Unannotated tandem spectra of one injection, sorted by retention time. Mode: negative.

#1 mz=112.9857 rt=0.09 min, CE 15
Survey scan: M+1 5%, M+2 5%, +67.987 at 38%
MZ: 70.038 99.925
Abund: 0.36 1.00

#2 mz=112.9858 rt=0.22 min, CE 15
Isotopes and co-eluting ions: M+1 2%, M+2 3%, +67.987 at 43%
MZ: 51.603
Abund: 1.00

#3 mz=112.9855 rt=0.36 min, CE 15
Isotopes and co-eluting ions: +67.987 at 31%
MZ: 89.651
Abund: 1.00

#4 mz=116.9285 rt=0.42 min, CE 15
MZ: 101.918
Abund: 1.00

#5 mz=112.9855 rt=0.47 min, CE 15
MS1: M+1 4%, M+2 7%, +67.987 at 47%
MZ: 99.924
Abund: 1.00

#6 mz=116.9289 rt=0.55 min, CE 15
MZ: 99.924
Abund: 1.00

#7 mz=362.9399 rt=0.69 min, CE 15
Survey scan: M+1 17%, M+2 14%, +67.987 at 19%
MZ: 92.928 94.925 96.922 101.024 138.911 192.887 250.841 260.882 278.857 312.806
Abund: 0.84 1.00 0.48 0.28 0.39 0.33 0.39 0.27 0.35 0.28

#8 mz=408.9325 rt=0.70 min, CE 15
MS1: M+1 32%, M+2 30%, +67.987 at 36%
MZ: 92.928 154.929 174.005 234.868 236.864 242.886 260.891 278.856 338.810 358.798
Abund: 1.00 0.40 0.39 0.40 0.68 0.48 0.42 0.87 0.45 0.39

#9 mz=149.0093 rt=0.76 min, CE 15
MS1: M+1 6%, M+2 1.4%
MZ: 54.055 75.011 83.015 85.029 85.032 87.007 103.005 107.037 131.035 149.008
Abund: 0.63 0.61 0.48 0.37 0.42 0.45 0.83 0.39 0.38 1.00

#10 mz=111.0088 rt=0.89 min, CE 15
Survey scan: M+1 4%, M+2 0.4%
MZ: 85.507
Abund: 1.00

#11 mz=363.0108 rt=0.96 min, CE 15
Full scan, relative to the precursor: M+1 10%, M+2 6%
MZ: 81.035 124.017 125.022 133.015 167.023 167.031 168.022 173.987 208.922 270.833
Abund: 0.21 0.40 0.35 0.20 1.00 0.15 0.18 0.50 0.28 0.16

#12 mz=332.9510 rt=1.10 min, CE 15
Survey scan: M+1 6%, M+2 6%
MZ: 79.958 97.043 108.046 125.024 128.037 152.894 163.053 191.021 216.908 248.941
Abund: 0.71 0.80 0.75 1.00 0.59 0.63 0.82 0.71 0.94 0.70

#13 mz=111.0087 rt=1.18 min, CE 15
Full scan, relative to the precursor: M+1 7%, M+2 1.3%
MZ: 78.681
Abund: 1.00

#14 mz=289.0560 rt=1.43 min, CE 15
MZ: 113.027 123.049 143.116 145.033 151.035 184.975 210.075 221.012 221.064 233.066
Abund: 0.95 0.72 0.45 1.00 0.62 0.58 0.72 0.48 0.45 0.80

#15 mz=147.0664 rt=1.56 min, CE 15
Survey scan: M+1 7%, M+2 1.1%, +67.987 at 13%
MZ: 84.051 92.051 110.863 113.967
Abund: 0.95 0.63 0.70 1.00

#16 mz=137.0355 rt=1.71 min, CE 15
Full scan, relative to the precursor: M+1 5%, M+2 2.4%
MZ: 53.778
Abund: 1.00

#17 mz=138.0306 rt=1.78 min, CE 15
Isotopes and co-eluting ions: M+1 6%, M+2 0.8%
MZ: 136.016
Abund: 1.00

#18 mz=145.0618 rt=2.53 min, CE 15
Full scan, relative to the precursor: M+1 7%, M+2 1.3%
MZ: 129.034
Abund: 1.00

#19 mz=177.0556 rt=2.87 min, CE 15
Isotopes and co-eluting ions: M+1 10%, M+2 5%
MZ: 77.871 107.050 134.035 149.059 166.031 177.058
Abund: 0.53 1.00 0.82 0.72 0.26 0.96

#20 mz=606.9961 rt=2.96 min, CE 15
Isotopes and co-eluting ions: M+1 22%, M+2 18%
MZ: 79.958 80.964 107.050 187.007 188.009 189.004 397.001 398.007 398.993 399.004
Abund: 0.02 0.02 0.13 1.00 0.06 0.03 0.35 0.04 0.02 0.02

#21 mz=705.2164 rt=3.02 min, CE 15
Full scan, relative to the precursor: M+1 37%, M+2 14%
MZ: 85.029 107.051 113.024 122.038 187.007 189.006 267.138 276.027 529.164 531.285
Abund: 0.07 0.06 0.06 0.07 1.00 0.06 0.06 0.06 0.07 0.06

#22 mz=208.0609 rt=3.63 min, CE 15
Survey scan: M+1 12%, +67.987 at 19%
MZ: 82.027 103.058 123.009 123.044 132.046 137.023 165.090 205.052
Abund: 0.34 0.28 1.00 0.31 0.32 0.24 0.21 0.31

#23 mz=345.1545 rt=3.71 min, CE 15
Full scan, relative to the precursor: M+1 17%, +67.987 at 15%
MZ: 71.064 85.030 113.023 146.061 178.092 208.066 258.051 287.712 317.373 345.155
Abund: 0.41 0.32 1.00 0.26 0.25 0.26 0.27 0.27 0.41 0.88

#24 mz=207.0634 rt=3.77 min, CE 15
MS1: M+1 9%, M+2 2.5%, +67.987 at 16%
MZ: 70.945 116.069 126.992 128.994 137.060 139.076
Abund: 0.27 1.00 0.48 0.27 0.25 0.50

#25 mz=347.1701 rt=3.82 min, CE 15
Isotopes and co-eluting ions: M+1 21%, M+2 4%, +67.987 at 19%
MZ: 95.979 113.023 145.033 163.843 201.982 213.021 256.996 268.102 271.060 347.171
Abund: 0.14 0.19 0.20 0.22 0.17 0.25 0.15 0.22 0.15 1.00

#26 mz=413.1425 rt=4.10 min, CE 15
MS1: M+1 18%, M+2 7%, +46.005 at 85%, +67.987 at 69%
MZ: 113.022 177.092 211.815 223.042 237.047 281.037 285.187 288.050 303.198 345.157
Abund: 0.69 0.98 0.87 0.68 0.69 0.85 0.87 0.69 0.96 1.00

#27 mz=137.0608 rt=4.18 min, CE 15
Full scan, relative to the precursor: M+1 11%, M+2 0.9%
MZ: 59.805 137.060
Abund: 0.94 1.00

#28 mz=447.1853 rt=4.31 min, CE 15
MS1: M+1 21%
MZ: 174.955 200.072 209.079 254.058 273.078 281.203 335.997 401.178 413.904 447.184
Abund: 0.13 0.16 0.27 0.14 0.15 0.14 0.21 0.21 0.12 1.00

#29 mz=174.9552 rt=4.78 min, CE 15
MZ: 58.928 130.967 133.066 159.890
Abund: 0.21 1.00 0.25 0.22

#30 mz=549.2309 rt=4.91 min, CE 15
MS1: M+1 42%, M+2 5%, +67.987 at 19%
MZ: 116.929 127.002 284.965 311.165 332.669 345.153 367.133 387.086 413.142 549.232
Abund: 0.09 0.07 0.08 0.08 0.11 0.68 0.14 0.11 0.09 1.00

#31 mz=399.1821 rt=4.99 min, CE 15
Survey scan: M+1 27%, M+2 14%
MZ: 112.986 194.902 196.897 205.081 264.857 265.108 331.189 332.157 382.377 399.182
Abund: 0.04 0.06 0.04 0.10 0.04 0.04 0.04 0.04 0.04 1.00

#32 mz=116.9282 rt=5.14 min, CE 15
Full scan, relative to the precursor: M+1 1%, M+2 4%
MZ: 99.925 100.925 116.929
Abund: 0.99 0.24 1.00

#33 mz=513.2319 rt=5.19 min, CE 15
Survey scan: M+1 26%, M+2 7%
MZ: 134.040 154.998 174.955 176.931 242.942 256.071 277.952 338.209 467.272 469.017
Abund: 0.71 0.66 1.00 0.66 0.51 0.40 0.49 0.39 0.51 0.40

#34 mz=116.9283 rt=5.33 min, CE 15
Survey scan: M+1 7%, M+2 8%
MZ: 99.927 100.925 116.927
Abund: 1.00 0.20 0.35

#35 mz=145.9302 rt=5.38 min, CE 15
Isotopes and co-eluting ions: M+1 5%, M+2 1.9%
MZ: 100.933 144.098
Abund: 1.00 0.48

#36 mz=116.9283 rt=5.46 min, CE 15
MZ: 99.924 101.925 116.927
Abund: 1.00 0.29 0.87

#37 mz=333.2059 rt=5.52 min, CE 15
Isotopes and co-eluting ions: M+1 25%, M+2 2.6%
MZ: 116.929 164.899 207.859 213.889 227.070 227.884 243.878 246.894 268.837 333.206
Abund: 0.11 0.10 0.14 0.10 0.11 0.12 0.25 0.18 0.12 1.00

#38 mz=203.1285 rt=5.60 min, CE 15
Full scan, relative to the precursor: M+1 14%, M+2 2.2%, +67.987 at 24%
MZ: 177.113 200.117
Abund: 1.00 0.65

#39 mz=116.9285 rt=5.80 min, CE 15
MZ: 91.701 99.925 100.925 116.929
Abund: 0.32 1.00 0.66 0.50

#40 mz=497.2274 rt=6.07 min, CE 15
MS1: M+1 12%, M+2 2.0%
MZ: 73.038 96.959 113.024 185.118 231.060 306.129 321.208 323.088 431.205 497.230
Abund: 0.47 0.48 0.89 0.46 0.70 0.45 0.72 0.48 1.00 0.78

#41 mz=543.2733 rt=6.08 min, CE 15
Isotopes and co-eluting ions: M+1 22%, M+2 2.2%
MZ: 85.030 185.061 298.152 353.272 366.182 407.120 440.666 475.159 520.735 543.276
Abund: 0.33 0.26 0.24 0.28 0.24 0.39 0.26 0.74 0.28 1.00

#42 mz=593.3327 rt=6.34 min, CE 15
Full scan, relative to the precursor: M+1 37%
MZ: 85.029 271.059 292.167 398.866 525.269 526.228 526.273 547.249 549.337 574.158
Abund: 0.05 0.04 0.04 0.05 1.00 0.04 0.35 0.06 0.03 0.07

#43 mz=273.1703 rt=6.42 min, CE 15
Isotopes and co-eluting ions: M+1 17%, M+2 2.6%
MZ: 135.044 146.036 149.061 153.128 158.036 159.046 160.048 187.041 193.161 197.060
Abund: 0.42 0.20 0.10 0.10 0.16 1.00 0.33 0.30 0.13 0.12

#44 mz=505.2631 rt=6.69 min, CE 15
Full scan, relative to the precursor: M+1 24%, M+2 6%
MZ: 85.029 113.024 301.178 329.175 330.181 331.191 332.195 333.202 463.233 505.266
Abund: 0.13 0.24 0.09 0.53 0.12 1.00 0.14 0.10 0.14 0.31

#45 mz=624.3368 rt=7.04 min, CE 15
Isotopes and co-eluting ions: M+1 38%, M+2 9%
MZ: 113.024 250.036 346.027 353.208 448.307 461.201 485.223 491.205 580.198 624.344
Abund: 0.64 0.43 0.39 0.68 0.51 0.44 0.41 0.41 0.38 1.00

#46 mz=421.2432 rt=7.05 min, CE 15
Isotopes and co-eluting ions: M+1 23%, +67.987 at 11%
MZ: 75.009 184.005 263.168 289.135 289.182 290.141 317.165 362.138 377.189 379.245
Abund: 0.70 0.59 0.71 0.68 0.67 0.79 0.65 0.65 0.67 1.00

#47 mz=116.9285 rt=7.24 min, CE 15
MZ: 99.927 100.120 100.926 100.929 101.930 116.926 116.932
Abund: 1.00 0.27 0.57 0.18 0.13 0.63 0.18

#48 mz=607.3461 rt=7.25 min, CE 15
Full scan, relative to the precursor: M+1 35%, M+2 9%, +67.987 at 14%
MZ: 175.027 330.063 358.163 376.204 448.056 493.222 530.263 564.078 589.334 607.347
Abund: 0.09 0.07 0.07 0.06 0.07 0.05 0.06 0.07 0.06 1.00

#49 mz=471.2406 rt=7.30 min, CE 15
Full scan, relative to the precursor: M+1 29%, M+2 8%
MZ: 96.960 471.240
Abund: 0.07 1.00

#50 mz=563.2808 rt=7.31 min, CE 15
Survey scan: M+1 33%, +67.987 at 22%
MZ: 193.033 311.127 323.123 342.955 345.054 446.291 495.298 496.303 543.916 563.281
Abund: 0.27 0.25 0.27 0.26 0.27 0.31 0.53 0.49 0.29 1.00

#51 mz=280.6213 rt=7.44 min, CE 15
MZ: 98.004 212.082 280.620
Abund: 0.21 0.07 1.00

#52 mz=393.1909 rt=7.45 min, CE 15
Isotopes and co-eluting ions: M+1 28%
MZ: 115.057 183.010 233.191 287.167 311.169 327.164 328.123 347.181 347.208 366.126
Abund: 0.62 0.78 0.85 0.53 1.00 1.00 0.98 0.46 0.45 0.44

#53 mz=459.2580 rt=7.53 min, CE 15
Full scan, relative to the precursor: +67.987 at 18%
MZ: 85.029 209.156 285.240 289.257 311.166 325.189 395.206 395.216 431.234 459.255
Abund: 0.29 0.34 0.34 0.34 0.68 0.75 1.00 0.31 0.34 0.69

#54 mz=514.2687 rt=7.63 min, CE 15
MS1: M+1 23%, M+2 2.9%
MZ: 74.024 116.929 311.167 328.669 432.309 433.312 434.317 448.300 449.310 514.271
Abund: 0.05 0.07 0.09 0.05 0.32 1.00 0.53 0.05 0.06 0.56

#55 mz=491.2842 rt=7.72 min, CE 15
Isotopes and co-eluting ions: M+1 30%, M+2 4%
MZ: 113.026 116.929 191.105 243.010 245.113 289.104 290.107 357.091 447.131 447.139
Abund: 0.19 0.31 0.18 0.19 0.95 1.00 0.34 0.69 0.41 0.42

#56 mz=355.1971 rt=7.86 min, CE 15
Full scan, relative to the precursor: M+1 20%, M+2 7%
MZ: 79.956 96.960 98.956 99.927 206.900 209.155 213.191 265.096 351.027 355.198
Abund: 0.04 0.14 0.09 0.05 0.04 0.05 0.04 0.05 0.04 1.00

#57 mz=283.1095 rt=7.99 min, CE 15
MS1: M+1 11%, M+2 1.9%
MZ: 99.928 100.934 199.848 238.189 243.062 252.053 255.075 265.179 267.080 283.112
Abund: 0.16 0.14 0.20 0.20 0.15 0.17 0.13 0.15 1.00 0.60

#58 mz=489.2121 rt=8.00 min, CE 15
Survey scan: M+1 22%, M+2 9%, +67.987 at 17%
MZ: 80.966 86.949 272.909 291.091 354.206 375.157 421.218 421.228 422.230 422.237
Abund: 0.08 0.08 0.09 0.07 0.09 0.08 0.38 1.00 0.24 0.11

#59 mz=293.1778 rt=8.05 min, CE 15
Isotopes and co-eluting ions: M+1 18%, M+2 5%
MZ: 96.960 123.009 157.900 160.894 169.023 183.013 197.154 205.055 225.057 293.179
Abund: 0.22 0.19 0.20 0.20 0.19 0.21 0.23 0.22 0.45 1.00

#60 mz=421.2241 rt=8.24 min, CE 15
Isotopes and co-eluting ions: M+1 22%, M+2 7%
MZ: 80.964 116.931 183.012 310.088 319.182 333.119 340.161 353.194 361.151 421.224
Abund: 0.22 0.10 0.09 0.09 0.10 0.09 0.17 0.10 0.28 1.00

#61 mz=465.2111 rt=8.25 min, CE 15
MZ: 96.958 99.927 116.928 117.087 122.974 325.182 326.184 397.224 398.230 399.219
Abund: 0.05 0.05 0.09 0.04 0.04 0.09 0.05 1.00 0.17 0.05

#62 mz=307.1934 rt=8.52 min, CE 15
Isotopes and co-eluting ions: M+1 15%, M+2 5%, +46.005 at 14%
MZ: 79.959 96.960 97.107 150.914 172.066 183.013 197.029 209.022 238.834 307.195
Abund: 0.07 0.25 0.06 0.10 0.06 1.00 0.08 0.08 0.23 0.70

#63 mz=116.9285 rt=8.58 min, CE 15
MZ: 99.926 100.003 100.869 100.925 101.924 116.930
Abund: 1.00 0.04 0.03 0.17 0.05 0.68

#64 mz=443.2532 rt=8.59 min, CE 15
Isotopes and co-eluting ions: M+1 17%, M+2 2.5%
MZ: 96.959 98.956 124.971 293.177 293.697 316.953 340.363 377.728 429.007 443.251
Abund: 0.04 0.07 0.02 0.08 0.02 0.04 0.02 0.04 0.04 1.00

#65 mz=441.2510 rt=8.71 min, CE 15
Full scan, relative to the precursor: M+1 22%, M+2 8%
MZ: 96.961 138.910 194.908 222.076 238.834 262.029 293.178 350.771 401.897 441.252
Abund: 0.07 0.03 0.03 0.03 0.07 0.03 0.05 0.04 0.04 1.00

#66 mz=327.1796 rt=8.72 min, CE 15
MZ: 104.930 119.050 120.054 183.011 184.016 185.007 185.015 198.032 220.177 327.181
Abund: 0.07 0.10 0.09 1.00 0.82 0.80 0.22 0.10 0.10 0.73

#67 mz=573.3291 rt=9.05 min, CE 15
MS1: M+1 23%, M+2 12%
MZ: 96.960 98.956 100.936 135.943 152.999 222.841 488.065 502.106 513.118 573.329
Abund: 0.01 0.01 0.02 0.01 0.02 0.01 0.01 0.02 0.01 1.00

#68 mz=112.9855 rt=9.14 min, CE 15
MZ: 72.728 97.930 97.934 99.925
Abund: 0.09 0.20 0.09 1.00

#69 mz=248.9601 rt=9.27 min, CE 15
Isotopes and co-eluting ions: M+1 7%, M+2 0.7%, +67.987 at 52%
MZ: 141.057 159.889 160.899
Abund: 0.45 1.00 0.75

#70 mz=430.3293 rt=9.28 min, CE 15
MZ: 100.936 116.929 143.900 159.929 177.901 197.060 247.096 300.047 414.189 430.329
Abund: 0.63 0.64 1.00 0.65 0.61 0.54 0.48 0.49 0.54 0.55

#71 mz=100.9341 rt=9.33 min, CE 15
MZ: 83.931 100.936
Abund: 0.50 1.00

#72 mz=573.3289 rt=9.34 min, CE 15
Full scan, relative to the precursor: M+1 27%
MZ: 206.898 216.923 250.863 275.992 300.803 339.197 354.836 476.032 507.494 573.332
Abund: 0.04 0.05 0.05 0.04 0.10 0.10 0.04 0.04 0.04 1.00

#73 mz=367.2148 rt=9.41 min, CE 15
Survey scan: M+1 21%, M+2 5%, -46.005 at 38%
MZ: 96.960 116.932 166.870 174.868 183.000 192.867 238.836 253.074 325.151 367.214
Abund: 0.19 0.05 0.03 0.02 0.04 0.03 0.02 0.05 0.03 1.00

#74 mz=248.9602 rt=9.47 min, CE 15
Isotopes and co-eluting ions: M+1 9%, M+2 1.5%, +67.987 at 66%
MZ: 86.074 145.946 196.057 204.066 205.159
Abund: 1.00 0.73 0.80 0.63 0.56

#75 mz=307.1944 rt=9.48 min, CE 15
MZ: 96.960 115.921 116.928 183.012 197.028 205.155 238.836 239.834 240.833 307.192
Abund: 0.66 0.35 0.30 0.86 0.25 0.25 0.42 0.12 0.17 1.00

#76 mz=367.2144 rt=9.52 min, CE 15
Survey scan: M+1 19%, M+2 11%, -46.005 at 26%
MZ: 96.960 97.065 102.931 122.980 124.988 241.034 254.874 281.119 299.260 367.214
Abund: 0.04 0.03 0.03 0.02 0.03 0.03 0.03 0.04 0.05 1.00

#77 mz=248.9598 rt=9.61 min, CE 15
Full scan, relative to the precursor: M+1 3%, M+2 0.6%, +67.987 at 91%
MZ: 112.985 116.927 133.005 168.038 187.039
Abund: 0.38 0.30 0.46 0.24 1.00

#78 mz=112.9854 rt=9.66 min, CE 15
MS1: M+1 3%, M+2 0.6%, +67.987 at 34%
MZ: 52.230 97.929 99.927 100.245 108.080
Abund: 0.10 0.10 1.00 0.10 0.08

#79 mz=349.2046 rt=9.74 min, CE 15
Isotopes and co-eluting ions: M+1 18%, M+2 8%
MZ: 79.957 116.929 147.034 183.012 225.226 238.833 241.216 255.301 317.172 349.206
Abund: 0.10 0.08 0.05 0.06 0.07 0.04 0.10 0.07 0.05 1.00

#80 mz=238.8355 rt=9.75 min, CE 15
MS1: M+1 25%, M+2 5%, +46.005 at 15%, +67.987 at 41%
MZ: 62.983 99.928 115.921 116.922 117.918 124.933 132.907 196.042 221.874 238.833
Abund: 0.13 0.29 1.00 0.31 0.15 0.27 0.12 0.19 0.17 0.77

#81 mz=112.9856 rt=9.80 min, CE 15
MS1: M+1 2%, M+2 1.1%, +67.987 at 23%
MZ: 97.526 97.931 99.926 99.973
Abund: 0.05 0.10 1.00 0.05

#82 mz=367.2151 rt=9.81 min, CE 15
MZ: 94.979 96.960 99.927 100.935 116.929 149.099 218.056 238.836 339.144 367.216
Abund: 0.02 0.07 0.02 0.03 0.05 0.05 0.02 0.03 0.02 1.00

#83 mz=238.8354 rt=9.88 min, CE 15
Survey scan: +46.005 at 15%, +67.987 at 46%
MZ: 115.921 116.074 123.011 152.187 162.022 163.924 185.059 207.041 227.055 238.835
Abund: 1.00 0.14 0.11 0.11 0.10 0.09 0.09 0.14 0.08 0.76

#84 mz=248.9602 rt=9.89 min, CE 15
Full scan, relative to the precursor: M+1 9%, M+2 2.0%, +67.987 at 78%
MZ: 99.925 163.043 176.964 184.020 205.819 205.865 232.830 237.092
Abund: 0.71 0.66 0.63 0.40 0.60 0.97 0.94 1.00

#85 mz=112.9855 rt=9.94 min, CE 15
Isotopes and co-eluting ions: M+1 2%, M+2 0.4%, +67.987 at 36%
MZ: 99.926 100.528
Abund: 1.00 0.67

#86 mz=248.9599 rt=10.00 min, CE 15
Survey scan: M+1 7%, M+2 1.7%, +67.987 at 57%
MZ: 108.019 137.097 146.005 163.050 166.012 182.049 205.051 205.163 215.827 230.835
Abund: 0.34 0.45 0.44 1.00 0.48 0.38 0.52 0.57 0.34 0.28

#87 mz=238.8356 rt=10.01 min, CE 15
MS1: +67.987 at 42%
MZ: 99.926 115.916 115.923 116.087 116.922 117.919 123.007 154.947 200.853 238.839
Abund: 0.39 1.00 0.73 0.17 0.24 0.21 0.21 0.12 0.15 0.19

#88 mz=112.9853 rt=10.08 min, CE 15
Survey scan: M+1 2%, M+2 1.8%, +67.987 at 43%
MZ: 73.418 83.932 87.119 99.925
Abund: 0.52 0.47 0.35 1.00

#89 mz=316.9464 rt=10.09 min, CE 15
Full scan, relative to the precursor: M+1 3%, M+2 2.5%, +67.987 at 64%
MZ: 100.934 112.985 116.927 118.933 136.907 199.851 236.841 237.102 271.227 290.096
Abund: 0.58 0.71 0.65 1.00 0.61 0.55 0.48 0.81 0.65 0.97

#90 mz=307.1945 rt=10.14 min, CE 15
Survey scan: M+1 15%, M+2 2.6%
MZ: 96.961 115.921 181.160 183.013 199.847 238.833 239.834 240.837 265.092 307.193
Abund: 0.11 0.14 0.03 0.04 0.04 0.32 0.08 0.03 0.06 1.00

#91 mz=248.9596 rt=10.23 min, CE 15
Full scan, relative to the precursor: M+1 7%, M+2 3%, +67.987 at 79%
MZ: 96.963 146.071 171.043 205.231 233.085
Abund: 0.81 0.78 0.59 1.00 0.85

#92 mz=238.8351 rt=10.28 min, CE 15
MZ: 89.074 99.924 115.921 116.929 117.993 141.069 200.854 219.017 238.838
Abund: 0.09 0.11 1.00 0.14 0.15 0.10 0.09 0.13 0.25

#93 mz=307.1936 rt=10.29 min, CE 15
MZ: 95.954 96.959 111.020 115.921 116.927 179.015 238.833 238.839 239.837 307.195
Abund: 0.13 0.11 0.10 0.19 0.09 0.11 0.24 0.24 0.14 1.00

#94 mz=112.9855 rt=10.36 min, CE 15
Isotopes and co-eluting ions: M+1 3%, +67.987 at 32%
MZ: 64.786 93.884 99.927 100.010
Abund: 0.17 0.16 1.00 0.15

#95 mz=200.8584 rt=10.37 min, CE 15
MZ: 80.944 99.922 99.926 100.932 109.929 154.849 162.069
Abund: 0.33 0.58 0.22 1.00 0.54 0.33 0.43

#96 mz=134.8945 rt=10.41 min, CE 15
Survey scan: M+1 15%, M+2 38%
MZ: 99.926 109.868 118.901 120.897 134.893
Abund: 1.00 0.35 0.38 0.48 0.70

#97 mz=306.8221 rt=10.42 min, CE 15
MZ: 96.960 98.938 115.922 116.920 116.927 171.026 197.026 238.834 239.835 280.987
Abund: 0.31 0.18 0.46 0.18 0.12 0.16 0.13 1.00 0.29 0.14

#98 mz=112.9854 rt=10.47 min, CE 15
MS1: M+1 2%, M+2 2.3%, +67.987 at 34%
MZ: 99.926 100.083 105.119
Abund: 1.00 0.10 0.10

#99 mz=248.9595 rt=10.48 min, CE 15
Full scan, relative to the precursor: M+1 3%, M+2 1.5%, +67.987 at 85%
MZ: 112.981 125.926 137.023 218.099
Abund: 0.56 0.92 0.80 1.00

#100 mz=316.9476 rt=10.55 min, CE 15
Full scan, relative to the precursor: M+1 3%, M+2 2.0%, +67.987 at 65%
MZ: 96.959 112.988 131.953 134.893 150.018 271.795 274.785
Abund: 0.35 0.40 0.63 1.00 0.56 0.37 0.84

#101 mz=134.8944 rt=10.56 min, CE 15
MZ: 99.925 134.895
Abund: 0.73 1.00

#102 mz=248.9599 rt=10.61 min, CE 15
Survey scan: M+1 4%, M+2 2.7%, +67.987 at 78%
MZ: 181.049 191.952 196.021 205.156 214.058 227.820
Abund: 1.00 0.58 0.79 0.52 0.85 0.76

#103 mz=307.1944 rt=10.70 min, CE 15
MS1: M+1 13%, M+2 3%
MZ: 96.960 97.958 100.934 172.144 183.013 199.170 238.836 239.836 288.232 307.194
Abund: 0.36 0.04 0.05 0.04 0.12 0.08 0.04 0.05 0.12 1.00

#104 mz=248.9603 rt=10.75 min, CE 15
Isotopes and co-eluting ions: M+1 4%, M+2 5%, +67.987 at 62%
MZ: 57.034 100.934 112.987 114.933 115.920 143.896 190.083 194.153 205.163 234.107
Abund: 0.69 1.00 0.96 0.72 0.93 0.97 0.69 0.62 0.90 0.72

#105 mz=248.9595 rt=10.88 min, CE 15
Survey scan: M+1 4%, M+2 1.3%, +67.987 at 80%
MZ: 82.115 109.933 116.929 150.015 152.988 167.936 205.116
Abund: 0.40 0.40 0.57 0.26 1.00 0.33 0.33

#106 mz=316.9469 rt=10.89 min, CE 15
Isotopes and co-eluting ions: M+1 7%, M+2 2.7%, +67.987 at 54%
MZ: 112.980 112.986 134.894 149.021 199.842 232.095 298.802
Abund: 0.98 0.39 1.00 0.88 0.48 0.48 0.82

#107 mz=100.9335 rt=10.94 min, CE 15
MZ: 83.930 100.933
Abund: 0.82 1.00

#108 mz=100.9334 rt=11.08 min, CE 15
MZ: 95.385 95.410 95.424 95.436 95.456 100.935
Abund: 0.48 0.44 0.31 0.33 0.52 1.00

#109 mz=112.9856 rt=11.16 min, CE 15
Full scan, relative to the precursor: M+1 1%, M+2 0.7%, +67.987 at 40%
MZ: 64.594 99.925
Abund: 0.94 1.00

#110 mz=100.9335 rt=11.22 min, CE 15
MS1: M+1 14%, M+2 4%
MZ: 83.932 100.935
Abund: 0.24 1.00

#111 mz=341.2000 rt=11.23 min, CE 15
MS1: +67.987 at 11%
MZ: 113.984 119.051 120.054 183.013 184.014 185.008 216.988 241.076 267.006 297.146
Abund: 0.07 0.38 0.13 0.72 0.65 1.00 0.08 0.07 0.07 0.07

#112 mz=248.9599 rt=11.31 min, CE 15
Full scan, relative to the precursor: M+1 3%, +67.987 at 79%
MZ: 99.924 123.878 137.096 181.035
Abund: 0.60 0.95 0.56 1.00

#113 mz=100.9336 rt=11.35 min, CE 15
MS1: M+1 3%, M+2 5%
MZ: 84.930 100.934
Abund: 0.83 1.00

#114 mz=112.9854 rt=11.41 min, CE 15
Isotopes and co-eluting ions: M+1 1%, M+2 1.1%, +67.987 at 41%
MZ: 99.926
Abund: 1.00

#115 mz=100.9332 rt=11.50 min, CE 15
MZ: 84.095 100.933
Abund: 1.00 0.47

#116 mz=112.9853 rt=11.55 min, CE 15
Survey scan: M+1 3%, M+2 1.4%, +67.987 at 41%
MZ: 99.927 105.481
Abund: 1.00 0.88

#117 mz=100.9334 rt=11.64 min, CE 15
MZ: 83.931 84.933 100.934
Abund: 0.49 1.00 0.78

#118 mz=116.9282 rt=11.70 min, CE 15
MZ: 99.925 100.927 116.927
Abund: 0.55 0.52 1.00

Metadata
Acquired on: Waters SYNAPT G2-S
